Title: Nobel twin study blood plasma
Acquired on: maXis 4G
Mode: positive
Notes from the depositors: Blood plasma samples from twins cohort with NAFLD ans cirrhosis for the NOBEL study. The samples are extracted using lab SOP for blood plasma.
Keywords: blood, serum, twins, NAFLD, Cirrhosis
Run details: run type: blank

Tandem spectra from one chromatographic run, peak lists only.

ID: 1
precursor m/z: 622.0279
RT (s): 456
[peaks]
185.948(37)
193.889(57)
204.978(54)
225.934(57)
227.928(75)
252.094(35)
269.926(35)
292.914(43)
351.962(45)
404.208(55)
475.996(56)
477.982(52)
540.001(187)
622.032(1000)

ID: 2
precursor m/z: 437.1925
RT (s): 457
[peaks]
82.943(122)
113.998(91)
133.003(97)
191.025(94)
216.788(99)
228.100(105)
228.971(94)
249.055(193)
277.103(135)
307.819(99)
345.374(122)
379.063(243)
387.272(133)
437.191(1000)

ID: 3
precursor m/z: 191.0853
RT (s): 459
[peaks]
120.082(86)
155.024(37)
167.943(63)
178.938(74)
184.065(94)
188.977(82)
189.069(251)
191.085(1000)

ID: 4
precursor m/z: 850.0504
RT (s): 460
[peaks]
119.051(248)
171.118(156)
285.022(189)
448.260(204)
507.810(193)
511.172(163)
525.764(215)
634.695(152)
675.968(189)
706.580(230)
804.224(300)
808.002(1000)
816.630(189)
848.522(167)

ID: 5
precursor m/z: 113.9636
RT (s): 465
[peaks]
85.070(137)
90.947(239)
99.004(112)
100.943(298)
113.964(1000)

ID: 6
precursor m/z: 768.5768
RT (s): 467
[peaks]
85.021(68)
142.063(70)
184.074(1000)
185.078(86)
253.066(115)
282.179(66)
382.664(72)
483.737(66)
508.086(66)
575.158(72)
631.549(70)
633.990(72)
766.566(79)
768.580(423)

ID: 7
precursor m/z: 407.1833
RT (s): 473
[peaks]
86.100(62)
121.030(63)
157.018(45)
158.033(46)
171.057(61)
243.016(60)
279.772(49)
321.018(46)
327.275(46)
349.110(49)
371.100(45)
389.272(49)
405.256(46)
407.188(1000)

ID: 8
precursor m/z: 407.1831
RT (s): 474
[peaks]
86.095(86)
125.019(77)
139.116(70)
180.953(66)
184.073(81)
206.124(103)
262.252(132)
279.855(110)
286.881(125)
330.045(68)
345.086(66)
345.170(83)
405.196(114)
407.185(1000)

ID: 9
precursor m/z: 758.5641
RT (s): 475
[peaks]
86.095(59)
104.103(43)
125.000(122)
184.073(1000)
185.076(94)
192.154(38)
292.000(36)
332.945(35)
335.016(41)
485.027(40)
539.006(42)
756.544(124)
756.582(120)
758.574(188)

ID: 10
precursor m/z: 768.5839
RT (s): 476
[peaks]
120.083(34)
124.999(138)
167.083(30)
184.072(1000)
202.074(37)
212.918(32)
244.924(32)
380.125(31)
465.089(32)
621.983(33)
637.371(34)
652.699(41)
656.066(29)
768.589(133)

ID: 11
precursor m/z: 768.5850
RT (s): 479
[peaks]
124.998(81)
139.009(58)
141.071(52)
169.017(52)
184.073(1000)
357.136(69)
449.277(62)
465.044(53)
479.719(58)
500.817(52)
584.755(58)
735.188(58)
737.291(53)
768.590(304)

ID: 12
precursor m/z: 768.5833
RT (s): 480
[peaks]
86.100(47)
122.060(48)
139.006(92)
184.073(1000)
243.296(49)
268.933(59)
290.884(64)
445.255(59)
649.245(55)
665.688(51)
694.324(53)
752.383(48)
766.572(77)
768.586(276)

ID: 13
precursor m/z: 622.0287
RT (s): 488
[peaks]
177.105(45)
206.846(42)
212.913(60)
223.103(46)
228.911(76)
277.222(43)
289.946(64)
387.263(43)
393.965(62)
413.972(82)
475.994(44)
540.002(115)
620.423(57)
622.030(1000)

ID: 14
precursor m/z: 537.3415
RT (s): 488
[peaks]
127.036(68)
155.098(36)
199.105(41)
205.197(40)
219.172(49)
237.153(36)
341.179(60)
365.142(37)
425.050(46)
426.223(37)
449.258(38)
498.487(50)
510.783(39)
537.339(1000)

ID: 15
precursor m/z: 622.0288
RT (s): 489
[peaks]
206.968(51)
227.925(65)
247.927(44)
267.938(174)
285.956(47)
288.932(71)
289.938(49)
309.954(58)
351.953(65)
373.962(57)
393.973(67)
477.983(147)
540.021(105)
622.034(1000)

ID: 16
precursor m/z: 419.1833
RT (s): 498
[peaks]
119.020(116)
128.917(122)
179.040(113)
184.076(113)
233.091(122)
264.268(125)
272.927(135)
333.171(116)
343.194(125)
363.214(158)
371.272(257)
375.989(148)
380.312(193)
419.181(1000)

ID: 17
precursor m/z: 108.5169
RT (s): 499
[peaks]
77.999(56)
87.005(1000)
87.080(47)
90.946(71)
96.026(87)
98.954(109)
105.016(168)
106.033(127)

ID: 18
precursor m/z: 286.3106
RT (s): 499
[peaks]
105.071(116)
106.030(178)
112.120(136)
121.085(165)
125.094(78)
171.014(91)
210.853(62)
215.104(120)
223.016(95)
286.311(1000)

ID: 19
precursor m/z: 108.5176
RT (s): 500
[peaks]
77.949(68)
87.003(1000)
87.025(51)
96.009(537)

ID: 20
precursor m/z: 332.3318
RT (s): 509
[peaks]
80.945(97)
121.039(99)
151.116(106)
165.105(76)
180.112(97)
215.098(76)
240.269(627)
243.143(74)
285.880(101)
313.207(83)
313.302(101)
328.983(85)
330.289(74)
332.333(1000)

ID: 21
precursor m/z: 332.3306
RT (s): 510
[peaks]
91.055(252)
95.089(68)
99.064(113)
165.091(75)
172.105(107)
190.828(90)
225.042(162)
240.007(55)
240.270(320)
248.962(60)
250.944(70)
274.034(77)
290.071(58)
332.329(1000)

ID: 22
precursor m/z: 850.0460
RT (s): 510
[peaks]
86.094(247)
166.062(173)
184.069(203)
203.064(159)
237.936(146)
247.171(163)
297.929(237)
379.033(149)
417.955(153)
460.945(193)
630.872(142)
808.009(1000)
808.998(234)
813.918(153)

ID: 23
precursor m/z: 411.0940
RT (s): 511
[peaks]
134.975(74)
145.098(85)
179.113(92)
184.075(116)
192.113(87)
208.144(96)
255.022(72)
320.182(81)
328.890(83)
341.178(175)
373.723(79)
384.280(90)
387.241(74)
411.095(1000)

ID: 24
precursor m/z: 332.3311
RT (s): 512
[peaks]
77.006(109)
81.063(121)
109.065(115)
186.104(155)
191.150(127)
244.071(118)
250.995(155)
255.158(134)
267.259(137)
277.227(121)
295.906(143)
297.084(115)
309.906(112)
332.328(1000)

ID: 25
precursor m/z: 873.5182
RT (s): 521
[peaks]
123.119(64)
149.032(59)
184.071(110)
202.055(51)
227.086(73)
235.114(45)
273.126(54)
370.139(64)
524.318(54)
613.517(56)
869.563(59)
870.577(74)
871.524(47)
873.520(1000)

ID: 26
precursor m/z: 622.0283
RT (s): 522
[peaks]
184.070(179)
185.980(49)
217.127(61)
267.938(55)
287.947(52)
331.947(46)
409.758(47)
415.987(52)
478.000(50)
495.995(53)
512.667(49)
540.005(62)
569.264(73)
622.031(1000)

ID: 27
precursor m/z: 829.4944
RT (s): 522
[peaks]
84.045(47)
97.103(54)
124.998(124)
129.103(100)
184.074(926)
185.078(77)
241.081(49)
246.781(46)
256.009(58)
375.192(53)
491.230(57)
825.543(81)
826.547(98)
829.494(1000)

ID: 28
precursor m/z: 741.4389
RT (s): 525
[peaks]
149.954(22)
150.953(20)
183.062(37)
184.073(461)
185.072(23)
243.081(27)
269.122(24)
292.078(22)
405.214(22)
425.758(20)
491.248(38)
737.493(96)
738.506(40)
741.440(1000)

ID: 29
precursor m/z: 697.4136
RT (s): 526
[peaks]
184.075(542)
187.028(28)
217.150(28)
264.268(25)
277.217(28)
305.034(27)
375.811(32)
423.303(29)
536.875(31)
649.019(28)
666.008(28)
693.478(61)
694.479(121)
697.414(1000)

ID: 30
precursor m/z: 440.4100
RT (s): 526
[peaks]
80.947(126)
93.069(89)
123.044(80)
123.115(113)
159.946(95)
184.176(74)
283.260(268)
284.271(118)
294.929(76)
340.322(439)
341.336(99)
363.252(76)
371.256(87)
440.413(1000)

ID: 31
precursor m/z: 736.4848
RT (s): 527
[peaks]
124.999(89)
130.998(102)
150.969(87)
184.074(1000)
186.084(109)
233.197(166)
249.128(84)
255.154(84)
264.269(105)
315.180(98)
380.437(102)
403.185(84)
419.178(93)
736.479(592)

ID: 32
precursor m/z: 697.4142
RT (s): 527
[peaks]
184.074(201)
199.054(28)
235.086(14)
262.259(16)
426.295(14)
439.348(12)
519.967(12)
528.817(12)
618.229(12)
693.468(21)
694.476(70)
695.434(15)
695.477(25)
697.413(1000)

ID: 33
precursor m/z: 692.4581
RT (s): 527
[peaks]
119.083(137)
134.092(92)
147.080(96)
184.071(192)
196.947(73)
206.920(73)
233.191(73)
306.741(73)
349.167(96)
390.268(83)
478.319(75)
631.419(71)
663.703(88)
692.455(1000)

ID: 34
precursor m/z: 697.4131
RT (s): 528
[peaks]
111.007(16)
124.999(32)
173.051(16)
184.073(379)
271.114(15)
337.171(21)
379.055(19)
455.723(16)
459.430(19)
625.331(19)
693.563(15)
694.478(97)
695.477(28)
697.414(1000)

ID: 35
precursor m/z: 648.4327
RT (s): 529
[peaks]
104.104(62)
125.063(69)
133.086(117)
184.077(60)
209.120(84)
233.190(173)
244.931(63)
256.164(65)
277.219(115)
304.138(62)
419.194(85)
475.301(91)
491.281(71)
648.431(1000)

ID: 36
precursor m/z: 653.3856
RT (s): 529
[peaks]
227.086(14)
244.104(14)
278.217(14)
307.186(14)
337.211(15)
375.154(16)
419.190(14)
571.083(14)
649.433(16)
649.468(15)
650.451(73)
651.316(23)
651.443(26)
653.386(1000)

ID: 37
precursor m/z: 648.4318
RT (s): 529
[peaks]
121.071(76)
123.082(79)
180.893(83)
184.073(223)
210.117(76)
233.186(86)
277.224(95)
340.186(83)
419.182(90)
460.280(124)
475.260(95)
586.814(74)
645.357(74)
648.432(1000)

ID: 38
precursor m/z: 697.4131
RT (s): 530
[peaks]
99.082(56)
104.105(49)
156.076(47)
184.073(973)
299.960(55)
301.163(63)
321.248(56)
408.305(52)
518.766(84)
540.730(59)
608.804(52)
659.868(52)
694.482(51)
697.412(1000)

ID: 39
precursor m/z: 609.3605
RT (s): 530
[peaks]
81.070(22)
131.069(21)
149.093(16)
184.077(16)
251.086(19)
264.908(20)
271.112(27)
367.281(16)
377.229(18)
436.849(17)
452.775(15)
606.424(86)
607.417(22)
609.362(1000)

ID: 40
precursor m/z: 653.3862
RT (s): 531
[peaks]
115.073(34)
156.071(26)
157.019(30)
184.073(55)
239.979(27)
272.996(38)
280.922(28)
295.118(33)
324.050(27)
485.301(28)
529.122(33)
540.595(28)
608.966(26)
653.388(1000)

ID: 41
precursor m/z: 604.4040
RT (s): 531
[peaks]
90.063(87)
133.084(121)
177.018(83)
184.070(120)
208.967(76)
233.193(205)
271.120(108)
271.155(83)
353.170(106)
357.283(76)
382.942(82)
415.263(101)
597.923(76)
604.404(1000)

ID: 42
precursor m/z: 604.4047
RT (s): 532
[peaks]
87.045(87)
133.084(154)
141.932(89)
233.196(95)
249.120(108)
277.212(130)
278.220(89)
337.194(108)
360.171(93)
362.445(106)
384.232(100)
391.883(106)
456.787(106)
604.400(1000)

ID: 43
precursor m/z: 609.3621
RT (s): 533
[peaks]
105.068(39)
149.030(34)
170.993(31)
254.140(36)
271.026(38)
367.281(38)
411.261(35)
415.653(43)
457.659(38)
473.134(38)
528.871(32)
544.869(32)
597.467(36)
609.358(1000)

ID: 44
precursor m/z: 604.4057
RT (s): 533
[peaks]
149.102(730)
151.007(603)
164.986(682)
184.073(984)
195.998(571)
209.071(714)
277.230(793)
311.149(682)
433.932(619)
477.716(666)
523.884(619)
540.216(793)
559.376(1000)
596.336(714)

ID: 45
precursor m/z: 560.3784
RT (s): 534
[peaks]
137.136(325)
155.033(350)
166.093(521)
167.057(325)
170.054(461)
233.191(521)
246.072(333)
249.136(325)
277.215(675)
372.202(325)
385.190(350)
467.120(436)
557.317(581)
560.379(1000)

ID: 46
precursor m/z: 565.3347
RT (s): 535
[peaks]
83.085(31)
134.061(40)
190.043(30)
216.961(30)
249.933(32)
264.261(37)
268.837(40)
406.685(31)
425.798(52)
426.283(32)
435.785(31)
479.331(33)
526.501(36)
565.334(1000)

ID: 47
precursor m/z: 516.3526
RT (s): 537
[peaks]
93.069(289)
113.132(241)
184.073(361)
265.260(271)
298.854(307)
315.172(295)
321.277(271)
342.086(307)
371.260(247)
385.166(247)
401.257(271)
444.757(259)
456.218(337)
516.350(1000)

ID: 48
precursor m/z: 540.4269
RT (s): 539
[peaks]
115.041(56)
163.076(65)
168.979(59)
243.139(67)
283.265(345)
284.264(113)
340.322(455)
341.320(155)
366.130(63)
366.336(76)
417.178(76)
524.846(57)
538.292(72)
540.430(1000)

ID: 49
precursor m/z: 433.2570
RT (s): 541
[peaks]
181.054(47)
185.073(43)
226.911(56)
299.133(50)
311.298(216)
324.990(61)
326.889(48)
327.278(47)
337.201(76)
338.221(48)
391.391(50)
394.290(46)
403.777(47)
433.255(1000)

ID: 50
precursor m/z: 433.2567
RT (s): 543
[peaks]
80.951(74)
86.095(109)
219.100(63)
266.910(57)
267.189(59)
295.209(59)
311.290(301)
387.251(60)
405.010(59)
410.725(78)
430.387(71)
431.367(63)
431.408(111)
433.257(1000)

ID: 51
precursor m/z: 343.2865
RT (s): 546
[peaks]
82.064(180)
101.061(195)
132.931(185)
132.972(200)
167.108(170)
169.079(160)
184.072(1000)
228.845(240)
253.173(250)
259.835(200)
264.264(165)
329.096(165)
341.156(165)
341.283(215)

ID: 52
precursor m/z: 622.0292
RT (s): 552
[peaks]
161.062(74)
177.126(75)
210.924(68)
228.908(78)
248.914(59)
269.933(121)
290.934(73)
432.215(61)
438.124(67)
446.764(61)
455.989(103)
540.021(151)
570.268(134)
622.026(1000)

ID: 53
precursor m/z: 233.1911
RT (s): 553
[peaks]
132.890(82)
173.160(82)
192.979(56)
193.100(94)
211.951(111)
217.160(146)
218.160(164)
233.190(1000)

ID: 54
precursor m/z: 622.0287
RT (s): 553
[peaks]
184.079(61)
204.022(49)
224.959(45)
274.943(46)
331.949(46)
413.971(57)
431.708(48)
477.995(48)
525.224(50)
540.013(98)
597.336(75)
598.345(115)
619.399(62)
622.027(1000)

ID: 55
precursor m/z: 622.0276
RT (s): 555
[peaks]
184.072(55)
225.931(102)
227.921(70)
246.913(52)
287.948(50)
289.941(104)
300.810(45)
329.951(45)
372.999(46)
413.982(41)
519.685(47)
597.350(47)
598.333(45)
622.029(1000)

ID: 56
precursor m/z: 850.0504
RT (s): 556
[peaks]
104.106(191)
166.061(363)
184.071(1000)
224.002(153)
245.932(248)
305.982(187)
382.239(187)
476.881(176)
478.332(187)
504.715(153)
570.518(168)
698.623(176)
807.999(718)
847.541(164)

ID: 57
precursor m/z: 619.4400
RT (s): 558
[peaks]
207.950(48)
269.090(44)
269.939(54)
291.939(44)
387.187(41)
413.965(57)
426.294(40)
475.998(49)
477.984(75)
506.351(45)
540.026(73)
557.988(37)
616.353(44)
619.441(1000)

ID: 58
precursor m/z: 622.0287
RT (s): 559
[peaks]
197.073(44)
204.970(50)
227.919(53)
245.932(48)
352.947(44)
393.971(51)
398.964(57)
433.983(54)
455.986(52)
475.995(83)
553.167(42)
619.441(944)
620.444(469)
622.027(1000)

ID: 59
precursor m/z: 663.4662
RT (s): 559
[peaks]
123.041(92)
186.942(95)
248.861(86)
275.155(81)
314.209(119)
328.726(104)
346.861(79)
510.766(74)
552.712(77)
561.212(79)
617.202(86)
659.469(95)
660.493(77)
663.467(1000)

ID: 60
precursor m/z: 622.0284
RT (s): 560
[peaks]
125.991(66)
184.076(48)
227.923(86)
267.946(62)
269.936(67)
287.944(68)
309.969(89)
362.255(48)
477.990(97)
483.154(53)
540.006(122)
619.437(1000)
620.445(461)
622.031(868)

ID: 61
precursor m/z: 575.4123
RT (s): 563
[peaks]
80.948(76)
84.081(70)
184.069(73)
253.947(83)
271.121(61)
305.823(63)
329.170(75)
337.210(109)
341.178(81)
384.263(65)
406.773(63)
517.247(61)
524.308(63)
575.414(1000)

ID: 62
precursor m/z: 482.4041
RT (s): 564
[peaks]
86.098(439)
133.087(1000)
153.071(374)
163.018(327)
170.994(374)
171.046(299)
177.109(495)
184.074(505)
195.065(383)
239.147(654)
241.987(318)
283.180(486)
425.238(458)
440.987(336)

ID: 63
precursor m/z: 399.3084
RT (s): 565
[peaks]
129.055(37)
184.074(115)
274.016(29)
295.205(29)
311.297(168)
312.296(36)
317.205(34)
319.191(64)
335.200(42)
337.210(50)
368.030(25)
390.257(32)
397.277(38)
399.308(1000)

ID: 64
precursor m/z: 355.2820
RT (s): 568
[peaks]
116.965(140)
123.043(129)
155.075(108)
184.077(140)
237.102(114)
264.266(117)
285.187(152)
293.136(105)
331.299(146)
335.167(111)
339.211(111)
350.840(102)
353.264(102)
355.280(1000)

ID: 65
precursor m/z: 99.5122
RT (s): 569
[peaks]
78.999(250)
82.994(110)
87.005(127)
88.003(450)
88.022(80)
88.991(80)
94.940(33)
97.009(1000)

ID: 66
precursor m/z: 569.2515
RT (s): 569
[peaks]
101.057(51)
119.087(84)
192.073(55)
263.131(50)
278.123(80)
311.292(55)
372.219(50)
448.349(62)
455.736(54)
478.342(53)
509.228(54)
525.869(55)
538.324(54)
569.255(1000)

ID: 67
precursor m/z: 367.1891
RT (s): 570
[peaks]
145.019(196)
158.993(191)
170.996(362)
174.988(340)
184.073(392)
262.256(345)
286.136(254)
303.182(301)
305.139(199)
321.159(312)
322.149(202)
339.168(1000)
344.174(246)
365.135(204)

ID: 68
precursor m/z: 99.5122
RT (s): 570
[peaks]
77.998(55)
79.000(188)
82.069(193)
87.002(151)
88.006(495)
97.008(1000)
98.007(417)

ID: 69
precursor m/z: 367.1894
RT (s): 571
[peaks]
116.972(247)
142.996(186)
173.011(188)
174.988(283)
184.073(302)
189.004(260)
262.254(291)
303.146(572)
303.186(446)
321.159(595)
326.165(183)
339.168(1000)
340.173(219)
344.173(642)

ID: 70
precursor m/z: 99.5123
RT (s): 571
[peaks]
83.879(228)
87.005(161)
88.004(905)
93.003(190)
96.010(185)
97.008(1000)
98.007(166)

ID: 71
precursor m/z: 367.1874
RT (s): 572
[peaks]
116.974(260)
139.999(174)
141.023(188)
184.073(622)
262.264(247)
267.167(234)
285.147(168)
303.146(194)
305.144(191)
319.158(230)
321.155(339)
339.166(1000)
340.175(217)
344.178(257)

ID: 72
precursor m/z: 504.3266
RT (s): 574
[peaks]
162.984(83)
168.053(93)
184.080(89)
244.144(96)
263.046(276)
264.050(102)
319.105(356)
320.119(160)
375.173(613)
376.174(131)
431.237(456)
432.230(192)
487.298(1000)
488.304(374)

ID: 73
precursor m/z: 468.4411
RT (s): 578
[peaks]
125.039(72)
226.062(53)
241.003(55)
270.011(57)
300.081(88)
311.298(240)
312.291(127)
328.321(105)
368.352(304)
369.354(119)
430.215(54)
455.097(53)
464.340(59)
468.445(1000)

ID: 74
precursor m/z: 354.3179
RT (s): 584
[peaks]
95.090(62)
124.998(83)
184.074(1000)
246.074(59)
262.254(115)
264.267(218)
265.272(59)
301.153(80)
302.132(121)
303.133(70)
331.306(110)
332.308(75)
343.371(68)
354.318(208)

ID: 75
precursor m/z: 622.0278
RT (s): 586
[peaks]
195.106(54)
221.119(71)
227.936(60)
245.940(77)
247.930(60)
248.913(92)
323.247(58)
332.955(54)
413.973(105)
455.979(68)
540.003(161)
558.021(117)
579.245(65)
622.027(1000)

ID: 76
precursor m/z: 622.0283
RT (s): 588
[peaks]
184.074(82)
212.913(157)
225.935(92)
243.938(99)
246.916(86)
289.941(134)
329.952(80)
415.976(72)
442.788(94)
457.982(78)
477.991(131)
540.005(214)
545.407(114)
622.025(1000)

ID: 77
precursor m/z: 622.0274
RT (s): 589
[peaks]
226.980(41)
227.931(44)
243.939(47)
247.936(31)
290.923(35)
311.948(34)
344.011(41)
380.265(33)
411.216(32)
411.991(41)
513.242(41)
535.256(34)
540.001(118)
622.030(1000)

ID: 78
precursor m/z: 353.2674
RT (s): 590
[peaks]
100.063(74)
123.044(87)
149.140(77)
163.106(61)
184.073(728)
239.080(68)
264.206(70)
264.268(123)
295.286(72)
313.290(153)
323.672(87)
331.314(199)
351.230(175)
353.265(1000)

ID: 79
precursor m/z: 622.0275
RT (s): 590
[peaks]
125.994(48)
180.973(46)
229.983(42)
267.938(64)
287.944(49)
320.674(49)
333.946(53)
351.962(100)
403.039(51)
434.242(52)
440.702(43)
540.006(125)
545.193(46)
622.029(1000)

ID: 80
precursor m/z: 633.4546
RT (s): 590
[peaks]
184.071(39)
232.911(39)
237.124(39)
263.052(39)
305.243(53)
353.273(91)
430.248(46)
453.235(49)
535.340(59)
560.115(46)
562.054(46)
578.212(49)
590.237(39)
633.460(1000)

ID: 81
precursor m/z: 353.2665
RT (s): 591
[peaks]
97.100(107)
99.061(262)
127.093(105)
184.072(451)
189.998(92)
223.161(90)
256.158(95)
264.270(421)
295.277(127)
302.135(112)
331.257(90)
331.303(117)
343.288(97)
353.269(1000)

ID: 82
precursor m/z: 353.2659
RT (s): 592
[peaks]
77.005(81)
123.044(93)
147.086(136)
184.071(530)
209.079(91)
236.223(85)
256.263(91)
264.260(223)
266.999(83)
279.127(99)
293.219(101)
329.768(83)
331.302(192)
353.265(1000)

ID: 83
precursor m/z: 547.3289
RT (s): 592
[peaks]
263.045(403)
264.049(85)
319.109(307)
320.111(85)
375.171(861)
376.170(90)
377.185(52)
431.236(286)
432.240(195)
487.298(1000)
488.298(271)
489.307(68)
509.277(49)
545.406(583)

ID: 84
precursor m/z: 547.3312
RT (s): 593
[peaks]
263.048(345)
319.110(199)
320.112(77)
375.170(604)
376.176(112)
377.172(48)
431.231(159)
432.236(74)
487.298(730)
488.296(191)
509.278(69)
510.282(48)
537.979(58)
545.402(1000)

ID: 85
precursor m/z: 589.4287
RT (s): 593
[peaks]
89.061(62)
101.075(81)
184.078(71)
255.116(60)
302.904(55)
305.247(53)
320.137(52)
423.287(111)
425.071(68)
478.342(73)
479.344(53)
504.328(81)
546.841(66)
589.430(1000)

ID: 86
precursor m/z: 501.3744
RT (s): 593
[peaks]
177.117(47)
181.088(44)
195.102(61)
201.165(45)
278.165(74)
287.833(44)
293.163(44)
330.158(70)
335.760(49)
353.285(53)
375.163(48)
431.238(128)
458.723(47)
501.380(1000)

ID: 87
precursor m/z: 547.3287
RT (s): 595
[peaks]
263.047(229)
263.175(80)
319.104(568)
320.109(105)
375.168(845)
376.172(136)
384.273(88)
385.168(86)
431.234(477)
432.242(158)
487.295(1000)
488.302(232)
509.286(124)
545.404(870)

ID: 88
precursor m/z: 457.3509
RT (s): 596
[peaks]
80.100(45)
129.058(44)
131.004(39)
184.084(41)
187.111(39)
214.080(38)
271.148(40)
305.845(35)
319.133(37)
355.233(46)
404.260(48)
405.766(42)
455.183(46)
457.350(1000)

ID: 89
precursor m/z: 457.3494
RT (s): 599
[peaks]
109.026(79)
119.085(75)
126.029(70)
127.039(115)
143.005(79)
153.056(91)
170.983(66)
184.075(79)
335.167(75)
381.708(81)
393.246(75)
402.987(82)
449.738(91)
457.354(1000)

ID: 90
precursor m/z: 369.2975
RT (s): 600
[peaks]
104.060(55)
163.112(61)
176.923(53)
180.956(63)
185.081(51)
203.988(61)
213.001(51)
223.078(63)
234.186(70)
236.236(49)
285.010(61)
285.800(65)
329.278(53)
369.301(1000)

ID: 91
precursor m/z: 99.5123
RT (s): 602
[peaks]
84.995(58)
88.005(556)
88.992(22)
89.007(64)
96.008(94)
97.010(1000)
98.005(147)
